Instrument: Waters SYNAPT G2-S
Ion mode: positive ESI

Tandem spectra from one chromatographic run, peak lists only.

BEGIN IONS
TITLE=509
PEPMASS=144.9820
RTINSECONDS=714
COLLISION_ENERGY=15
62.929 59
92.039 49
92.948 38
94.066 42
103.958 50
118.067 72
130.062 41
131.071 100
132.079 45
133.075 56
END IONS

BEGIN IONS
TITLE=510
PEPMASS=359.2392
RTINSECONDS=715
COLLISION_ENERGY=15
179.081 12
186.916 6
225.063 5
234.128 7
244.101 13
268.301 6
315.133 4
315.203 7
331.241 10
332.013 6
359.239 100
END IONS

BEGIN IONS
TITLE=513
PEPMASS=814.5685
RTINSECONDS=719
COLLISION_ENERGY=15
146.980 15
206.885 9
287.091 7
383.112 9
395.344 9
401.105 8
401.246 11
631.501 23
631.519 9
633.508 16
755.494 100
756.491 58
757.505 23
757.945 10
758.533 9
791.361 11
814.562 80
814.579 30
END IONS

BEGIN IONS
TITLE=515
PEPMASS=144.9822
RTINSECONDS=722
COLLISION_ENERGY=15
62.929 8
63.022 14
103.956 100
105.957 11
106.066 11
130.064 9
132.055 25
END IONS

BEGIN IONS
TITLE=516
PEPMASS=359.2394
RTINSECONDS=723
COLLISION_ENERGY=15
218.871 9
224.026 9
226.995 5
276.111 6
313.204 9
336.117 20
336.193 6
336.700 10
337.378 10
359.237 100
END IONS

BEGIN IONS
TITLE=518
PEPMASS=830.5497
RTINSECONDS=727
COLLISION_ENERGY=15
84.010 10
115.158 25
214.950 38
392.096 13
417.127 10
439.038 14
491.158 20
575.832 12
612.539 13
663.276 15
756.818 13
770.449 11
771.472 88
772.478 32
773.437 10
773.467 11
774.472 18
830.540 100
END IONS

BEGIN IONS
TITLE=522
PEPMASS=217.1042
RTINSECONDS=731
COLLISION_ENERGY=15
65.040 66
107.049 59
108.079 52
112.047 46
116.052 79
120.054 50
132.046 64
160.084 44
162.090 57
174.103 54
176.092 71
176.986 52
178.093 57
178.114 66
188.101 61
190.077 62
190.130 54
201.117 100
END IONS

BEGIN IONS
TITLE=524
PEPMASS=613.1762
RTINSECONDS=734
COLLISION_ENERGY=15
106.952 41
122.927 36
188.897 55
206.981 41
221.087 36
222.087 38
223.083 48
225.927 55
268.996 91
311.317 55
324.190 40
357.054 33
384.854 100
396.104 47
402.980 50
470.171 55
521.627 55
581.130 48
END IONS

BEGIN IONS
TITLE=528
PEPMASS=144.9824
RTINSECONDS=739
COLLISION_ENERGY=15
93.083 44
102.104 21
103.956 100
117.059 35
130.065 30
130.069 39
132.054 34
132.081 32
END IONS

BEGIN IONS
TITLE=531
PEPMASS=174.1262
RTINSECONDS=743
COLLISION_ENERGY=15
89.041 53
91.056 35
93.044 77
94.065 60
109.072 30
110.086 46
116.049 33
117.060 42
118.063 37
120.079 36
128.059 44
132.079 40
135.090 37
141.068 100
145.091 67
160.087 28
160.106 56
161.096 78
END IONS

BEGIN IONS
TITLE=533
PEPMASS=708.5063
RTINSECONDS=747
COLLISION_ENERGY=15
439.199 41
440.195 8
440.206 8
495.266 100
496.267 42
497.268 16
551.314 14
551.326 67
552.333 17
553.378 9
607.389 59
608.398 28
663.445 76
663.459 30
664.454 35
664.480 15
665.270 9
665.454 25
END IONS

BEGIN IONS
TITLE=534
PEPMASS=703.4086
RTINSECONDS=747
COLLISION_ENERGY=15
95.084 11
126.920 9
172.069 10
184.078 20
387.825 9
398.256 11
430.997 13
439.781 21
572.485 22
621.274 14
625.721 11
635.355 11
639.880 9
663.445 15
682.349 19
703.400 100
703.416 53
END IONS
